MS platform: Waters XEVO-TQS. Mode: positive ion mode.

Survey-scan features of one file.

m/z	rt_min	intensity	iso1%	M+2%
59.345	9.64	3.3e6	-	-
87.891	9.64	3.1e6	-	-
115.989	9.66	3.4e6	-	-
117.589	9.66	3.3e6	-	-
157.081	9.66	2.7e6	-	-
115.861	9.67	3.8e6	-	-
142.935	9.67	3.8e6	-	-
98.132	9.67	3.8e6	-	-
149.912	9.67	3.1e6	-	-
181.275	9.69	3.8e6	-	-
74.962	9.69	2.5e6	-	-
191.195	9.71	3.2e6	-	-
198.812	9.71	3.0e6	-	-
97.748	9.72	3.7e6	-	-
160.409	9.72	3.7e6	-	-
144.024	9.72	3.0e6	-	-
123.606	9.74	3.8e6	-	-
58.449	9.74	3.6e6	-	-
61.265	9.74	2.8e6	-	-
227.102	9.76	3.9e6	-	-
123.670	9.76	3.6e6	-	-
200.284	9.76	3.0e6	-	-
116.309	9.76	2.9e6	-	-
142.487	9.77	3.4e6	-	-
115.541	9.77	3.3e6	-	-
145.176	9.79	3.2e6	-	-
87.955	9.79	2.8e6	-	-
150.168	9.81	3.7e6	-	-
88.083	9.81	3.6e6	-	-
102.100	9.81	2.8e6	-	-
103.956	9.82	3.5e6	-	-
97.620	9.84	3.6e6	-	-
163.353	9.84	3.5e6	-	-
165.273	9.84	3.3e6	-	-
103.764	9.84	3.2e6	-	-
127.830	9.84	2.8e6	-	-
218.910	9.84	2.5e6	-	-
100.052	9.86	3.2e6	-	-
102.036	9.86	3.0e6	-	-
115.797	9.88	3.8e6	-	-
101.908	9.89	3.6e6	-	-
226.846	9.91	3.0e6	-	-
101.972	9.91	2.9e6	-	-
283.043	9.93	3.3e6	-	-
88.147	9.93	2.8e6	-	-
164.313	9.93	2.5e6	-	-
99.284	9.94	2.8e6	-	-
